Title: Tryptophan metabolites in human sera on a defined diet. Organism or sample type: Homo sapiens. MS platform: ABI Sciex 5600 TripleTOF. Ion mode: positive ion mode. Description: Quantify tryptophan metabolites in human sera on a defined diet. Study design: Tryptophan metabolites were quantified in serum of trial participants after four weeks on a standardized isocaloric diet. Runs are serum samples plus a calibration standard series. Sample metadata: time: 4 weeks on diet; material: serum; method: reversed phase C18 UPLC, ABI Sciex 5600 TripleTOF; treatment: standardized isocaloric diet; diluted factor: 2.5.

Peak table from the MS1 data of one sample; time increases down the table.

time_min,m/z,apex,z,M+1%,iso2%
16.02,391.377,2.9e2,-,-,-
16.02,423.301,2.8e2,-,-,-
16.02,263.264,2.7e2,-,-,-
16.02,344.325,2.7e2,-,-,-
16.02,383.338,2.6e2,-,-,-
16.02,305.190,2.5e2,-,-,-
16.02,461.376,2.4e2,-,-,-
16.02,349.223,1.8e2,-,-,-
16.02,301.176,1.7e2,-,-,-
16.02,393.256,1.7e2,-,-,-
16.02,267.296,1.6e2,-,-,-
16.02,419.795,1.4e2,-,-,-
16.02,235.193,1.4e2,-,-,-
16.02,337.273,1.3e2,-,-,-
16.02,264.268,1.3e2,-,-,-
16.02,371.142,1.2e2,-,-,-
16.02,221.176,1.2e2,-,-,-
16.02,343.232,1.0e2,-,-,-
16.02,268.296,9.0e1,-,-,-
16.02,234.116,8.9e1,-,-,-
16.02,262.177,8.3e1,-,-,-
16.02,407.331,8.3e1,-,-,-
16.02,255.257,7.7e1,-,-,-
16.06,341.343,6.4e2,1,31,-
16.06,67.033,5.3e2,-,-,-
16.06,359.355,4.1e2,-,-,-
16.06,360.360,1.8e2,-,-,-
16.06,412.826,1.1e2,-,-,-
16.06,118.132,9.0e1,-,-,-
16.06,229.166,8.5e1,-,-,-
16.06,103.964,6.7e1,-,-,-
16.06,74.064,4.8e1,-,-,-
16.10,393.338,1.9e2,-,-,-
16.10,488.394,1.6e2,-,-,-
16.10,332.326,1.2e2,-,-,-
16.10,412.314,8.8e1,-,-,-
16.10,477.367,7.9e1,-,-,-
16.10,275.302,7.8e1,-,-,-
16.10,357.843,7.1e1,-,-,-
16.10,277.244,7.0e1,-,-,-
16.14,293.316,2.1e2,1,29,-
16.14,337.311,1.8e2,-,-,-
16.14,130.061,1.2e2,-,-,-
16.14,355.828,1.0e2,-,-,-
16.14,313.177,9.4e1,-,-,-
16.14,361.206,8.4e1,-,-,-
16.14,171.116,7.4e1,-,-,-
16.14,193.140,6.8e1,-,-,-
16.14,92.044,6.5e1,-,-,-
16.14,323.183,6.4e1,-,-,-
16.14,199.114,6.3e1,-,-,-
16.14,115.973,5.9e1,-,-,-
16.22,282.307,1.3e2,-,-,-
16.22,136.074,1.1e2,-,-,-
16.22,405.378,8.9e1,-,-,-
16.22,239.114,8.6e1,-,-,-
16.22,215.148,7.8e1,-,-,-
16.22,393.377,7.7e1,-,-,-
16.22,188.072,7.4e1,-,-,-
16.22,94.072,5.9e1,-,-,-
16.22,187.078,5.7e1,-,-,-
16.25,226.203,7.7e2,-,-,-
16.25,250.205,5.5e2,-,-,-
16.25,352.359,2.6e2,-,-,-
16.25,191.162,2.1e2,-,-,-
16.25,417.419,1.9e2,-,-,-
16.25,395.408,1.9e2,-,-,-
16.25,211.190,1.6e2,-,-,-
16.25,193.178,1.4e2,-,-,-
16.25,402.817,1.3e2,2,61,-
16.25,398.382,1.1e2,-,-,-
16.25,396.372,1.0e2,-,-,-
16.25,315.210,9.9e1,-,-,-
16.25,416.829,9.3e1,-,-,-
16.25,462.383,7.9e1,-,-,-
16.25,339.220,7.0e1,-,-,-
16.25,364.853,6.7e1,-,-,-
16.29,217.127,2.2e2,-,-,-
16.29,150.142,2.0e2,-,-,-
16.29,98.969,1.7e2,-,-,-
16.29,220.202,1.2e2,-,-,-
16.29,412.319,8.8e1,-,-,-
16.29,425.833,8.7e1,-,-,-
16.29,164.158,6.8e1,-,-,-
16.29,84.965,5.8e1,-,-,-
16.37,343.325,7.2e2,2,49,-
16.37,108.089,3.5e2,-,-,-
16.37,214.202,2.4e2,-,-,-
16.37,114.101,2.2e2,-,-,-
16.37,236.191,1.8e2,-,-,-
16.37,299.291,1.2e2,-,-,-
16.37,239.262,1.1e2,-,-,-
16.37,126.972,1.1e2,-,-,-
16.37,100.964,8.4e1,-,-,-
16.37,143.971,7.3e1,-,-,-
16.37,90.514,6.9e1,-,-,-
16.37,84.003,6.2e1,-,-,-
16.37,251.154,5.0e1,-,-,-
16.37,88.119,4.4e1,-,-,-
16.41,384.369,5.4e2,2,48,-
